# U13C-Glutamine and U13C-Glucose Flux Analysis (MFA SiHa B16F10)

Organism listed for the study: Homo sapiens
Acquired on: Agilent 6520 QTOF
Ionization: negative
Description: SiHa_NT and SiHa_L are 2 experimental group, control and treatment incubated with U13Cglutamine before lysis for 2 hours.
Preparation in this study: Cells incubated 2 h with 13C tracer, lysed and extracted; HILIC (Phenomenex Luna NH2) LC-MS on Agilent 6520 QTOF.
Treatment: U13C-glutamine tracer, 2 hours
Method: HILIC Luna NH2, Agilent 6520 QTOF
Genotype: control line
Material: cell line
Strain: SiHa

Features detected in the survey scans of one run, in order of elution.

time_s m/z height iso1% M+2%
1315 372.866 2.0e3 - -
1315 174.058 1.9e3 - -
1315 272.090 1.3e3 - -
1315 193.051 9.0e2 - -
1316 449.289 1.7e3 - -
1316 399.863 1.2e3 - -
1317 249.019 1.2e3 - -
1317 254.905 1.2e3 - -
1318 270.934 2.2e3 - -
1321 311.093 1.3e3 - -
1321 177.035 1.1e3 - -
1322 254.959 1.2e3 - -
1323 176.979 1.3e3 - -
1324 271.881 1.2e3 - -
1325 137.938 1.3e3 - -
1327 295.887 9.3e2 - -
1328 134.971 1.6e3 - -
1328 304.170 9.4e2 - -
1329 1030.014 2.9e3 - -
1329 1033.985 1.8e3 - -
1329 519.847 1.6e3 - -
1329 248.870 1.6e3 - -
1329 283.264 1.3e3 - -
1329 237.091 1.2e3 - -
1329 997.008 1.2e3 - -
1330 554.815 1.2e3 - -
1331 211.914 9.3e2 - -
1331 285.099 9.2e2 - -
1332 191.020 1.4e3 - -
1332 348.855 9.5e2 - -
1333 285.047 1.3e3 - -
1334 264.008 1.5e3 - -
1334 233.045 1.3e3 - -
1334 248.971 1.1e3 - -
1334 423.272 9.1e2 - -
1335 212.913 2.1e3 - -
1335 553.817 1.6e3 - -
1335 314.888 9.6e2 - -
1335 276.932 9.4e2 - -
1336 272.089 1.4e3 - -
1336 254.953 1.2e3 - -
1336 276.879 1.1e3 - -
1336 253.018 1.1e3 - -
1336 308.837 9.7e2 - -
1338 551.807 1.0e3 - -
1339 195.032 1.8e3 - -
1339 255.235 9.5e2 - -
1340 356.847 9.1e2 - -
1342 285.095 1.0e3 - -
1343 551.817 1.1e3 - -
1343 177.033 1.1e3 - -
1343 193.054 9.8e2 - -
1343 249.018 9.2e2 - -
1343 351.863 9.0e2 - -
1344 605.998 2.7e3 - -
1344 1024.009 2.5e3 - -
1344 1062.020 1.9e3 - -
1344 1008.004 1.6e3 - -
1344 908.052 1.3e3 - -
1344 815.479 1.2e3 - -
1344 254.958 1.2e3 - -
1344 1149.203 1.0e3 - -
1344 938.990 9.8e2 - -
1344 782.005 9.2e2 - -
1345 312.898 2.8e3 - -
1345 595.788 1.2e3 - -
1345 516.797 1.1e3 - -
1345 351.858 8.9e2 - -
1346 212.916 1.9e3 - -
1346 275.881 1.4e3 - -
1347 176.923 2.2e3 - -
1347 174.058 1.9e3 - -
1348 150.941 1.8e3 - -
1348 262.066 1.2e3 - -
1348 261.125 1.0e3 - -
1348 614.776 9.9e2 - -
1349 431.834 1.6e3 - -
1349 311.088 9.9e2 - -
1350 134.971 1.4e3 - -
1351 141.016 3.0e3 - -
1351 233.046 1.2e3 - -
1352 276.881 1.0e3 - -
1354 259.921 2.5e3 - -
1356 168.963 9.8e2 - -
1357 308.077 2.1e3 - -
1357 432.263 1.1e3 - -
1357 265.006 9.2e2 - -
1358 413.858 2.9e3 - -
1358 491.798 1.2e3 - -
1359 400.862 1.4e3 - -
1359 198.956 1.2e3 - -
1360 597.812 1.1e3 - -
1360 288.914 9.3e2 - -
1360 593.778 9.1e2 - -
1361 295.890 1.0e3 - -
1362 491.805 1.3e3 - -
1362 177.036 1.0e3 - -
1363 259.922 2.2e3 - -
1363 260.918 1.7e3 - -
1363 211.913 9.9e2 - -
1363 593.780 8.9e2 - -
1364 314.881 1.1e3 - -
1364 551.803 1.1e3 - -
1364 559.808 9.9e2 - -
1365 1030.011 2.4e3 - -
1365 691.972 2.0e3 - -
1365 255.235 1.4e3 - -
1366 270.933 1.7e3 - -
1366 595.785 1.4e3 - -
1366 416.272 9.9e2 - -
1368 699.795 9.1e2 - -
1369 295.892 1.1e3 - -
1369 248.872 1.1e3 - -
1369 318.148 9.5e2 - -
1369 193.055 9.1e2 - -
1370 413.859 2.9e3 - -
1370 596.814 1.7e3 - -
1370 433.297 1.4e3 - -
1370 428.839 9.9e2 - -
1370 340.897 9.7e2 - -
1370 475.304 8.9e2 - -
1371 285.049 1.6e3 - -
1371 265.001 1.0e3 - -
1371 255.232 1.0e3 - -
1372 94.981 1.5e3 - -
1372 613.786 1.2e3 - -
1372 311.092 1.1e3 - -
1373 554.814 1.5e3 - -
1373 198.953 1.1e3 - -
1373 271.882 9.8e2 - -
1373 252.923 9.1e2 - -
1374 639.779 1.4e3 - -
1374 538.805 9.0e2 - -
1375 276.928 9.4e2 - -
1376 285.047 1.5e3 - -
1377 212.913 2.4e3 - -
1377 191.020 1.2e3 - -
1377 614.782 9.1e2 - -
1378 134.971 1.3e3 - -
1380 208.936 1.3e3 - -
1381 271.879 1.1e3 - -
1381 146.032 9.7e2 - -
1381 373.863 9.2e2 - -
1382 254.906 1.5e3 - -
1382 983.008 1.3e3 - -
1383 615.720 1.8e3 - -
1383 759.769 1.0e3 - -
1384 134.971 1.6e3 - -
1384 604.806 9.7e2 - -
1385 551.817 1.3e3 - -
1386 195.032 2.0e3 - -
1386 330.898 1.6e3 - -
1386 168.963 9.4e2 - -
1387 195.030 1.7e3 - -
1387 275.106 1.3e3 - -
1387 254.958 1.1e3 - -
1387 616.217 1.0e3 - -
1388 516.820 1.1e3 - -
1388 177.035 1.1e3 - -
1389 596.808 1.9e3 - -
1389 356.992 1.3e3 - -
1389 514.946 1.1e3 - -
1389 216.916 9.0e2 - -
1390 400.859 1.4e3 - -
1390 198.955 1.0e3 - -
1390 188.906 9.0e2 - -
1391 332.876 1.1e3 - -
1392 655.793 1.6e3 - -
1392 233.042 1.2e3 - -
1392 597.822 9.9e2 - -
1392 699.798 9.9e2 - -
1394 615.725 1.3e3 - -
1395 615.713 1.3e3 - -
1395 690.766 8.9e2 41 -
1396 307.076 2.0e3 - -
1396 176.973 1.3e3 - -
1397 691.972 2.2e3 - -
1397 1030.006 2.1e3 - -
1397 595.793 1.7e3 - -
1397 1033.989 1.7e3 - -
1397 434.971 1.1e3 - -
1397 699.786 9.6e2 - -
1397 422.862 9.3e2 - -
1397 261.123 9.3e2 - -
1398 597.812 1.3e3 - -
1398 272.089 1.0e3 - -
1398 152.932 9.4e2 - -
1399 176.926 2.4e3 - -
1400 254.907 1.7e3 - -
1401 157.123 1.0e3 - -
1402 492.803 9.8e2 - -
1404 195.032 1.5e3 - -
1404 623.818 1.0e3 - -
1405 254.903 1.8e3 - -
1405 595.799 1.5e3 - -
1406 233.045 1.2e3 - -
1406 193.056 1.0e3 - -
1407 551.818 1.3e3 - -
1407 254.954 1.1e3 - -
1407 285.099 1.0e3 - -
1408 374.855 1.7e3 38 -
1408 330.900 1.3e3 - -
1408 265.004 1.0e3 - -
1409 308.078 1.7e3 - -
1409 177.038 1.2e3 - -
1410 264.009 1.3e3 - -
1410 212.917 1.2e3 - -
1410 198.957 9.8e2 - -
1410 295.889 9.7e2 - -
1410 674.792 8.9e2 - -
1412 340.896 1.2e3 - -
1412 597.820 1.1e3 - -
1412 254.960 1.0e3 - -
1412 733.771 9.3e2 - -
1413 350.862 2.3e3 - -
1414 622.822 2.1e3 - -
1414 550.767 1.4e3 - -
1414 433.294 1.2e3 - -
1414 376.854 1.1e3 - -
1414 428.842 9.1e2 - -
1415 459.831 1.2e3 - -
1415 735.768 9.9e2 - -
1416 759.768 1.5e3 - -
1416 880.022 1.3e3 - -
1416 193.054 1.0e3 - -
1416 248.975 9.3e2 - -
1416 492.804 9.1e2 - -
1417 356.992 1.2e3 - -
1417 400.861 1.2e3 - -
1417 120.037 9.5e2 - -
1418 253.021 1.6e3 - -
1418 276.928 1.2e3 - -
1418 177.035 1.1e3 - -
1418 196.995 1.1e3 - -
1419 330.847 1.4e3 - -
1419 134.970 1.3e3 - -
1419 630.793 1.3e3 - -
1419 597.813 1.1e3 - -
1420 379.908 1.6e3 - -
1420 332.877 9.7e2 - -
1420 285.094 9.6e2 - -
1422 174.061 1.6e3 - -
1422 275.109 1.3e3 - -
1422 684.786 9.4e2 - -
1423 212.916 1.5e3 - -
1423 276.879 1.5e3 - -
1423 674.791 1.0e3 - -
1425 295.886 1.0e3 - -
1426 596.815 2.8e3 - -
1426 254.906 2.1e3 - -
1426 150.940 1.4e3 - -
1427 319.888 1.6e3 - -
1427 176.979 1.3e3 - -
1428 762.765 1.1e3 - -
1429 314.882 1.2e3 - -
1429 597.820 1.2e3 - -
1429 330.852 1.1e3 - -
1430 264.008 1.4e3 - -
1431 254.959 1.4e3 - -
1431 350.909 1.2e3 - -
1431 698.754 9.6e2 - -
1431 196.991 9.3e2 - -
1432 175.956 9.4e2 - -
1432 373.863 8.9e2 - -
1433 551.810 1.3e3 - -
1433 581.813 1.2e3 - -
1433 701.797 1.2e3 - -
1434 198.953 1.1e3 - -
1434 157.121 1.0e3 - -
1436 597.814 1.1e3 - -
1436 561.820 9.3e2 - -
1436 255.234 9.2e2 - -
1437 275.881 1.7e3 - -
1438 254.956 1.4e3 - -
1438 623.820 1.2e3 - -
1439 176.927 2.6e3 - -
1439 699.794 1.2e3 - -
1439 192.069 1.2e3 - -
1439 176.974 1.2e3 - -
1439 864.737 1.0e3 69 61
1440 350.859 2.2e3 36 -
1440 400.862 1.4e3 - -
1440 317.891 1.4e3 - -
1440 340.892 1.2e3 - -
1440 177.036 1.1e3 - -
1441 478.834 1.5e3 - -
1444 700.797 1.9e3 - -
1444 120.038 1.2e3 - -
1444 1030.010 1.1e3 - -
1444 285.098 1.0e3 - -
1444 691.977 9.1e2 - -
1444 320.885 9.1e2 - -
1445 254.906 1.9e3 - -
1445 196.996 1.1e3 - -
1446 982.995 1.6e3 - -
1446 212.915 1.3e3 - -
1446 348.858 1.0e3 - -
1447 595.800 1.7e3 - -
1447 838.744 1.3e3 - -
1447 434.973 1.3e3 - -
1447 400.864 1.2e3 - -
1447 254.953 1.1e3 - -
1447 598.819 9.8e2 - -
1447 562.827 8.9e2 - -
1448 208.070 1.2e3 - -
1448 544.846 1.2e3 - -
1449 314.885 1.5e3 - -
1450 442.870 2.4e3 - -
1450 551.814 1.3e3 - -
1450 252.922 1.0e3 - -
1451 168.964 1.4e3 - -
1451 332.885 1.1e3 - -
1451 561.818 9.6e2 - -
1452 276.927 1.1e3 - -
1453 134.969 1.4e3 - -
1454 176.895 2.7e3 - -
1455 312.985 1.5e3 - -
1455 177.038 1.3e3 - -
1455 613.786 1.2e3 - -
1455 254.958 1.0e3 - -
1455 376.859 9.2e2 - -
1456 330.899 1.5e3 - -
1457 308.075 1.2e3 - -
1457 193.057 9.5e2 - -
1458 208.936 9.6e2 - -
1458 475.038 9.3e2 - -
1460 374.855 1.6e3 - -
1460 478.838 1.6e3 32 -
1461 701.797 1.2e3 - -
1461 340.893 1.2e3 - -
1462 260.919 2.5e3 - -
1462 332.881 1.3e3 - -
1462 212.920 1.3e3 - -
1463 134.972 1.6e3 - -
1464 658.791 1.9e3 - -
1464 492.800 1.3e3 - -
1464 621.824 1.3e3 - -
1465 550.764 1.2e3 - -
1465 598.823 1.2e3 - -
1465 604.813 9.1e2 - -
1466 560.806 2.2e3 - -
1466 538.804 1.1e3 - -
1466 433.289 9.5e2 - -
1467 499.842 3.0e3 - -
1467 379.905 1.3e3 - -
1467 175.955 9.1e2 - -
1468 521.846 1.2e3 - -
1468 318.149 9.1e2 - -
1469 655.793 2.3e3 - -
1469 491.801 1.4e3 - -
1469 597.822 1.3e3 - -
1469 285.097 1.1e3 - -
1470 734.769 2.0e3 - -
1470 208.934 1.4e3 - -
1470 314.882 1.3e3 - -
1470 350.911 1.0e3 - -
1470 381.903 9.2e2 - -
1471 186.974 2.9e3 - -
1471 682.789 2.4e3 - -
1472 595.792 1.8e3 - -
1473 516.818 1.4e3 - -
1473 233.040 1.3e3 - -
1473 191.020 1.1e3 - -
1473 362.895 9.5e2 - -
1474 320.884 1.3e3 - -
1475 176.976 1.3e3 - -
1476 674.790 9.2e2 - -
1477 275.882 1.7e3 - -
1477 254.955 1.5e3 - -
1477 334.144 1.1e3 - -
1477 742.756 9.9e2 74 -
1478 502.837 2.0e3 - -
1478 864.736 1.1e3 - -
1478 561.815 1.1e3 - -
1479 254.907 2.0e3 - -
1479 681.792 1.6e3 - -
1479 598.816 1.0e3 - -
1479 452.829 1.0e3 - -
1479 252.924 9.7e2 - -
1480 196.991 1.1e3 - -
1481 550.768 1.5e3 - -
1481 317.891 1.4e3 - -
1481 597.824 1.3e3 - -
1482 276.927 1.2e3 - -
1483 551.817 1.7e3 - -
1483 428.837 1.1e3 - -
1483 362.900 1.0e3 - -
1483 698.761 9.4e2 - -
1484 595.803 1.7e3 - -
1484 358.880 1.7e3 - -
1484 376.855 1.1e3 - -
1484 422.861 9.7e2 - -
1485 760.767 2.2e3 - -
1485 253.020 1.8e3 - -
1485 177.039 1.3e3 - -
1487 175.958 1.1e3 - -
1487 193.059 9.4e2 - -
1488 684.788 1.2e3 - -
1488 699.795 1.1e3 - -
1488 459.824 1.1e3 - -
